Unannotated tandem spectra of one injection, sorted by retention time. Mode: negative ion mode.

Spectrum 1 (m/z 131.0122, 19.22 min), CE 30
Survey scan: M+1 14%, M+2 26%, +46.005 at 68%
       mz    Height
  53.7056       543
  60.1217       625
  70.1746       558
  72.9544       999
 104.0699       742

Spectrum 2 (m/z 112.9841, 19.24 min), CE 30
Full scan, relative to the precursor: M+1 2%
       mz    Height
  52.2268        22
  52.4034        23
  68.9943       999
  70.7327        78
  95.3655        22
  97.7217        31
 108.2168        27
 112.9837        84

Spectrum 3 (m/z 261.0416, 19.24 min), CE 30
       mz    Height
 128.0234        10
 129.0198       267
 130.0166       999
 131.0123       613
 216.0386        28
 217.0358       165
 218.0309       252
 219.0265        29
 232.0475        11
 242.0337        20
 243.0306        89
 244.0289        93
 261.0434        86

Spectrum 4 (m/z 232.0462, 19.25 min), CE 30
       mz    Height
  70.9720        74
  86.0085        33
  87.0052        58
  99.9243        88
 101.0031       137
 102.0037       119
 102.9997        39
 115.9193       115
 143.9511        32
 144.9225        58
 162.0114        26
 187.8708        33
 188.0223        35
 189.0191        31
 232.0474       999

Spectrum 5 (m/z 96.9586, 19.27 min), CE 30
       mz    Height
  78.9574       255
  79.9557        51
  96.9584       999

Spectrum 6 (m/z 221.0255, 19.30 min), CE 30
       mz    Height
  61.0083        75
  89.0034       266
  92.9938       250
 108.9272        66
 113.0008       177
 127.9712        68
 130.0153        87
 131.0123       247
 143.8987        71
 155.9642        67
 174.0243       214
 175.0191       999
 176.0184       182
 177.8444       100
 185.8743       330
 186.9946        72
 188.8147        75
 191.0141        76

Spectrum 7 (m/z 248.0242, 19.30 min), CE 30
       mz    Height
  64.0932        32
  87.0052        70
 102.9997        56
 115.0190        87
 130.0168       186
 131.0124       279
 173.0270        95
 174.0239       391
 175.0189       289
 201.0213        87
 202.0199       368
 203.0150       241
 217.0326       321
 218.0309       999
 219.0264       626
 220.0295        65

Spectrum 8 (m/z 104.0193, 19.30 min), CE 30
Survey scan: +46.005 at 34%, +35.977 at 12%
       mz    Height
  56.6516       999
  69.7793       799
  72.8263       809
  84.1881       857
  91.6718       811
 102.0388       921

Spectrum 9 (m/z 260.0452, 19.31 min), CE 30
       mz    Height
 128.0234        53
 129.0198       586
 130.0153       999
 131.0124       279
 216.0392       108
 217.0330       286
 218.0311       104
 242.0351        65
 243.0307       133
 260.0465        65

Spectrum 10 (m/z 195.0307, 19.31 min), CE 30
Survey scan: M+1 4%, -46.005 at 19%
       mz    Height
  61.0087       274
  70.0883       694
  85.1144       258
  89.0034       714
  92.9284       342
 116.9994       351
 130.9910       999
 148.9840       852
 149.9825       382
 160.8403       741
 177.0150       306
 179.0950       236
 191.0015       270
 193.0153       251
 195.0302       362

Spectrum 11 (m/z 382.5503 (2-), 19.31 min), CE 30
       mz    Height
  54.2958        61
  78.9575       999
  82.1459        73
  96.9683       103
 134.0468       526
 137.5772        59
 158.9247       111
 205.4342        60
 210.9993        74
 213.7795        62
 228.1445        63
 272.9579        72
 339.0784       210
 357.0882        83
 419.0463       143
 438.5973        67
 563.7706        70
 585.4265        68

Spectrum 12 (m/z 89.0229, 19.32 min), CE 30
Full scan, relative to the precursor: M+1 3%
       mz    Height
  54.5941        43
  70.6887        46
  72.5981        44
  73.2336        45
  78.8816        44
  82.1057        40
  87.3503        47
  89.0232       999

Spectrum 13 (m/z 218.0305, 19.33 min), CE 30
       mz    Height
  72.0793         7
  86.0085        26
  87.0051        70
  94.9929         5
 100.0476         5
 112.9848         6
 130.0167         7
 131.0123        15
 144.0314         9
 172.0275        17
 173.0248        23
 200.0194        17
 201.0159        11
 218.0310       999

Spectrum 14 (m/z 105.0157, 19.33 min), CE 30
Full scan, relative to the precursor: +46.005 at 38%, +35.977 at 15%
       mz    Height
  58.9446       372
  65.3922       479
  68.3198       410
  71.5540       999

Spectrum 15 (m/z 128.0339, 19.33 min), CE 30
       mz    Height
  50.1679       300
  61.6915       317
  61.8877       332
  70.5222       331
  72.9538       415
  81.1772       366
 128.0344       999

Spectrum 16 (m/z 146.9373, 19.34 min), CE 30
       mz    Height
  71.2353       999
  97.7153       511
 102.9472       765

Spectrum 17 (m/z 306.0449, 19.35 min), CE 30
       mz    Height
  78.9574        46
 130.0167       130
 131.0122       280
 134.0452        44
 159.0788        55
 173.0270       110
 174.0241       789
 175.0191       999
 218.0311        51
 243.0308        68
 244.0257        91
 245.0230        71
 261.0397        68
 262.0386       176
 263.0352       114
 287.0396       232
 288.0334       787
 289.0278       243

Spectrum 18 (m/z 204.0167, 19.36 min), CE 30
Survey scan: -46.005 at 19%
       mz    Height
  62.9333        10
  75.0037        19
 115.9193        11
 129.0198        40
 130.0166       240
 131.0121       214
 138.9993        12
 148.0262        15
 149.0237        12
 157.0155        90
 158.0107       999
 159.0082       863
 160.0269        24
 161.0223        17
 173.0270        11
 174.0240        63
 175.0193        41

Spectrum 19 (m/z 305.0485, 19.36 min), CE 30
       mz    Height
  78.9574        66
 130.0153       160
 131.0123        89
 171.9911        47
 173.0268       400
 174.0242       999
 175.0193       454
 243.0308       113
 244.0293       105
 261.0397       146
 262.0386       150
 286.0412        91
 287.0395       456
 288.0326       416

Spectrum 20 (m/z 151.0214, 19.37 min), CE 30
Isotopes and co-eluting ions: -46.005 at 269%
       mz    Height
  89.0042       143
  90.0851       106
 104.0196       174
 105.0158       999
 130.0167       114
 131.0123       485
 145.1279       117

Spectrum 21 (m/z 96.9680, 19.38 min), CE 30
       mz    Height
  78.9574       999
  79.9557       209

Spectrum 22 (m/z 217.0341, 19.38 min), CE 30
       mz    Height
  72.9508        14
  86.0085        60
  87.0051        75
 104.9098        15
 130.0153        16
 131.0123        15
 172.0275        22
 200.0194        27
 217.0330       999

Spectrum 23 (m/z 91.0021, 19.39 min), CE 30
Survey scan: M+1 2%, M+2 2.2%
       mz    Height
  71.4410       999

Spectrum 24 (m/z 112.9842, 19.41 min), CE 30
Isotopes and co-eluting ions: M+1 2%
       mz    Height
  68.9943       999
 112.9837        64

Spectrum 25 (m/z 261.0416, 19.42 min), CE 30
       mz    Height
 129.0198       250
 130.0167       999
 131.0123       608
 216.0386        23
 217.0330       159
 218.0309       252
 219.0291        36
 242.0348        10
 243.0307        89
 244.0261        97
 261.0397       103

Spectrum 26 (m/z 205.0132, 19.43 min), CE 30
       mz    Height
  62.8945        10
  75.0074        13
 120.9890        16
 125.8718        12
 130.0168       119
 131.0124       232
 138.8627        14
 147.8129        11
 149.0220        11
 158.0109       428
 159.0083       999
 161.0243        16
 171.8265        13
 174.0243        16
 175.0191        59

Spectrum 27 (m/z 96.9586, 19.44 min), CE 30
       mz    Height
  78.9574       231
  79.9557        47
  96.9584       999

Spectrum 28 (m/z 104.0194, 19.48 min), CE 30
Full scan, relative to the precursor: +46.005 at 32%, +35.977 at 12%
       mz    Height
  61.0268       900
  72.9916       942
  78.0823       999
  88.2870       824

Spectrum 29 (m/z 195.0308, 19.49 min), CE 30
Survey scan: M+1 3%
       mz    Height
  61.0087       336
  89.0034       671
  96.9593       154
 116.9982       356
 130.0153       119
 130.9907       523
 148.9823       429
 160.8403       999
 190.9990       286
 193.0153       287
 195.0302       231

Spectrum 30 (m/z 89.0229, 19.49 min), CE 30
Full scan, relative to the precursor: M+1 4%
       mz    Height
  54.3410        45
  59.0125        83
  60.9915        45
  61.7384        46
  89.0232       999

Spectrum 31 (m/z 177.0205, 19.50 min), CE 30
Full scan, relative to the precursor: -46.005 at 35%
       mz    Height
  70.0859       180
  78.9574       697
  92.9947       101
 100.0068       127
 101.0037       999
 113.0008        80
 131.0137       108
 132.0122        56
 141.8673       101
 146.0259        92
 158.9248       251
 175.0034       197

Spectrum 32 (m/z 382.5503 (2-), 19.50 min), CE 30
       mz    Height
  76.1832        76
  78.9574       999
  96.9683       195
 118.4129        75
 120.5007        69
 127.0385        72
 134.0454       508
 158.9228       144
 210.9993       106
 272.9579        91
 339.0784       269
 357.0882       132
 397.3935        76
 419.0463       322
 686.1474        83
 755.2119        77

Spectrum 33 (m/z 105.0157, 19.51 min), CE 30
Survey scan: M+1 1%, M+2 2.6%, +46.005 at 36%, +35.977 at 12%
       mz    Height
  55.6165       472
  66.7600       508
  72.0741       999
  87.9958       574
  93.7710       528
 105.0179       588

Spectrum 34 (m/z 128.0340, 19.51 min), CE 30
       mz    Height
  53.4278       676
 128.0331       999

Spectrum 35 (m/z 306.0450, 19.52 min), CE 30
       mz    Height
 130.0167       205
 131.0123       281
 173.0270       177
 174.0241       769
 175.0188       999
 186.7862       100
 244.0257       216
 262.0386       287
 263.0312       145
 266.0182       105
 287.0350       237
 288.0331       654
 289.0287       219

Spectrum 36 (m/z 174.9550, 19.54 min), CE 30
       mz    Height
 100.0078        41
 101.0040        98
 118.9642        76
 131.0151        16
 145.0301        23
 146.0259        15
 146.9604       999
 147.9648        17
 160.9758        41
 174.9550        97

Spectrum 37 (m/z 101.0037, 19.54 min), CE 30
       mz    Height
  50.3304       134
  53.6184       140
  76.5262       156
  98.7356       158
 101.0038       999

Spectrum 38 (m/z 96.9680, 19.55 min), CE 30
       mz    Height
  78.9574       999
  79.9557       245

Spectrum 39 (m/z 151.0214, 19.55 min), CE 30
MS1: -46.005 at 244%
       mz    Height
  72.9491       178
  89.0034       189
 104.0186       199
 105.0158       999
 131.0123       388

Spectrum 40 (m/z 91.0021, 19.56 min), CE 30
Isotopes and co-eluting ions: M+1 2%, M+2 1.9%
       mz    Height
  50.3833       386
  52.4762       479
  53.7351       405
  63.6810       499
  64.9580       531
  71.1248       999

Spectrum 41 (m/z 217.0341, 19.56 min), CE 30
       mz    Height
  72.9502        32
  86.0085        49
  87.0052        53
 115.8495        24
 133.0673        23
 142.0421        31
 145.0268        25
 180.1682        24
 200.0221        27
 217.0328       999

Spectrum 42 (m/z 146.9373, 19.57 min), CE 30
       mz    Height
  65.4604       781
  71.2541       966
  77.3242       919
  82.2498       876
 120.6803       999

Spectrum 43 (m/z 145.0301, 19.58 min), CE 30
       mz    Height
  58.2452       109
  65.4715       103
  67.4109        98
  69.6302       999
  70.7988       102
  82.6475       103
  88.0623       112
 118.8516       137
 145.0301       510

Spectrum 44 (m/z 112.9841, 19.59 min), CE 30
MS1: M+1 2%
       mz    Height
  61.4893        16
  63.7225        16
  68.9943       999
  70.7299        32
  84.0476        15
  87.7309        17
  98.2535        19
 110.5551        14
 112.9837        26

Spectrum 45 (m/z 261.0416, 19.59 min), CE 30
       mz    Height
  64.0130        12
 129.0198       253
 130.0154       999
 131.0124       622
 133.1270        13
 146.9390        16
 149.0065        15
 158.0391        14
 217.0333       182
 218.0311       245
 219.0269        38
 242.0349        20
 243.0304        69
 244.0290        65
 261.0436        89

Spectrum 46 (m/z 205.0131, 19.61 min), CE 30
       mz    Height
  75.0068        31
 101.0036        61
 130.0166       123
 131.0121       212
 139.8551        26
 157.8621        37
 158.0110       357
 159.0083       999
 161.0223        29
 174.0221        43
 175.0193        62
 176.9725        43
 183.1171        32

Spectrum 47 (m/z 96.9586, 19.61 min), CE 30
       mz    Height
  78.9574       157
  79.9557        52
  96.9584       999

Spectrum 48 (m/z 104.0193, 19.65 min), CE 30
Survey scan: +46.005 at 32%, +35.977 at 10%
       mz    Height
  63.0647       618
  72.1002       982
  72.9916       999
  95.8683       608

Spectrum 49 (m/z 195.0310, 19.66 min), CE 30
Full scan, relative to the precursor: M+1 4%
       mz    Height
  61.0087       316
  88.0075       115
  89.0040       649
  96.9584       322
 116.9994       301
 130.9910       384
 148.9840       239
 160.8401       999
 164.8350       100
 190.9990       234
 193.0153       210
 195.0302       186

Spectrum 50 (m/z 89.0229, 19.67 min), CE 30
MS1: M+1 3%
       mz    Height
  51.9185        48
  59.0120        41
  60.9915        42
  72.9514        51
  89.0233       999

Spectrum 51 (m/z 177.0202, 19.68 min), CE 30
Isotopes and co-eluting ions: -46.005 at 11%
       mz    Height
  75.0074        22
  78.9574       487
  92.9938        55
 100.0066       117
 101.0036       999
 102.0075        24
 113.0008        25
 131.0137        62
 132.0122        33
 132.9698        22
 141.8674        95
 146.0258       146
 158.9248       178
 159.8773        21
 175.0042       193

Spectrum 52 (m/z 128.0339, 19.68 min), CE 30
       mz    Height
  50.2033       292
  61.1935       306
  72.0758       530
  84.1690       304
 128.0344       999

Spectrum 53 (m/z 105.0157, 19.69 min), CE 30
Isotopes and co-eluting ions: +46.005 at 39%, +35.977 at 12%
       mz    Height
  72.9916       476
  75.8212       300
  77.5588       310
 100.3978       327
 105.0179       999

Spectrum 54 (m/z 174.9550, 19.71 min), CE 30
       mz    Height
  72.9916        12
  75.0068        19
 100.0069        74
 101.0036       176
 115.9347        11
 118.9648        91
 130.0167        17
 131.0137        39
 145.0285        48
 146.0258        76
 146.9594       999
 160.9758        26
 161.9449        12

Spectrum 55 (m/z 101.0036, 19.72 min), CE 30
       mz    Height
  51.8052       107
  59.3701       105
  60.1111       127
  70.4436       124
  72.3167       126
  83.2199       111
 101.0036       999

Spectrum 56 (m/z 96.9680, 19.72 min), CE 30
       mz    Height
  78.9574       999
  79.9557       410

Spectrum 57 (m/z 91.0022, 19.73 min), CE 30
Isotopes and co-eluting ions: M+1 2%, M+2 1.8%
       mz    Height
  88.7269       999

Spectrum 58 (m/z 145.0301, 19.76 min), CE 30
       mz    Height
  53.7852       142
  56.6836       147
  69.6303       818
  87.0244       276
  97.7226       271
 101.0036       293
 111.5296       124
 145.0301       999

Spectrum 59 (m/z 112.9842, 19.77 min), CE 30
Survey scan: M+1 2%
       mz    Height
  58.6035        15
  62.5985        15
  65.5137        14
  68.9943       999
  71.8708        30
  74.1570        15
  74.6850        16
  76.0213        16
 112.9837        55

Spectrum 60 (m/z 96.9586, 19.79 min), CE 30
       mz    Height
  78.9574       122
  79.9556        47
  96.9584       999

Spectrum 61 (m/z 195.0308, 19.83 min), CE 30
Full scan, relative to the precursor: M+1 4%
       mz    Height
  61.0087       141
  89.0033       354
  92.9275        56
  93.0296        42
  94.0049        41
  96.9582       222
 115.1478        35
 116.9982       185
 130.9910        76
 146.0259        45
 160.8402       999
 181.9289        36
 190.9990       123
 193.0153       107
 195.0327        72

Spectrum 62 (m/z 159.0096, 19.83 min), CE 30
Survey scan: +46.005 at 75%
       mz    Height
  72.9916        39
  87.0244        19
  97.0644        28
 100.0077        96
 101.0035       217
 102.9869        34
 114.9874        67
 130.9824       198
 159.0103       999

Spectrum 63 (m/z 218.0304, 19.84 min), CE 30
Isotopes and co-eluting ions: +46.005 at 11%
       mz    Height
  68.9943        26
  87.0052        44
 101.0036        38
 112.9848        45
 130.0153        36
 131.0123        46
 159.8600        44
 173.0248        28
 177.1402        30
 187.8732        41
 200.0194        31
 201.0159        35
 218.0311       999

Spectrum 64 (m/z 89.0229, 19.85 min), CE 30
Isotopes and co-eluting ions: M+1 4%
       mz    Height
  52.9568        41
  59.0125        62
  60.9915        48
  72.9491        47
  89.0232       999

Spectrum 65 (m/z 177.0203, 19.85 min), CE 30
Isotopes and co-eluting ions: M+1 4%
       mz    Height
  78.9574       357
  92.9938        42
 100.0077       120
 101.0035       999
 113.0008        26
 131.0141        81
 133.0309        25
 141.8675       109
 146.0257       201
 158.9248       135
 160.8403        18
 174.0091        25
 175.0038       189

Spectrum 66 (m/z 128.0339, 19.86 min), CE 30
       mz    Height
  79.0713       548
 121.0382       570
 128.0344       999

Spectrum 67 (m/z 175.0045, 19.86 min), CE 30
       mz    Height
  72.9916        32
 100.0078       117
 101.0035       245
 103.9190        14
 117.0522        11
 118.9648        94
 131.0138        54
 145.0285        63
 146.0258       128
 146.9592       999
 160.9758        25

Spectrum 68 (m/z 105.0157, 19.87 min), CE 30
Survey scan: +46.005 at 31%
       mz    Height
  72.0712       330
  72.9916       563
  89.0472       312
  96.1002       297
 105.0179       999

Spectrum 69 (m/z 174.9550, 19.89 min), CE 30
       mz    Height
  72.9916        17
  75.0074        32
  87.0244        14
 100.0079       146
 101.0036       305
 118.9648        74
 124.9235        12
 130.9426        45
 145.0288        78
 146.0258       135
 146.9593       999
 147.9630        13
 160.9758        22
 169.1430        13

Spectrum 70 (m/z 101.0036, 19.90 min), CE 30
       mz    Height
  55.8980        75
  57.0329        81
 101.0036       999

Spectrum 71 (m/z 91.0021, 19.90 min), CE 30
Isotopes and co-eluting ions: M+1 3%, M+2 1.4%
       mz    Height
  50.5172       568
  68.7195       598
  72.3156       999
  72.9916       642
  89.2068       551

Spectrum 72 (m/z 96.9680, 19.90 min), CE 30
       mz    Height
  78.9574       999
  79.9557       440

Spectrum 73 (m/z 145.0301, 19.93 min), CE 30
       mz    Height
  76.0446       100
  81.0539        88
  86.8821        86
  87.0244       405
 101.0036       264
 130.9256        90
 145.0305       999

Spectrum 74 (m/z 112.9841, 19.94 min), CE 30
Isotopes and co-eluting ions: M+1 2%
       mz    Height
  68.9943       999
  72.9526        16
 112.9837        52

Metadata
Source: Homo sapiens
Instrument: Agilent 6545 QTOF
Run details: material: breast cancer cells; strain: MDA-MB-231; extract: 80% methanol; genotype: control (empty vector); chromatography: Reversed phase; Agilent InfityLab Poroshell 120 SB-C18 (100 x 2.1mm, 2.7um)
Dataset: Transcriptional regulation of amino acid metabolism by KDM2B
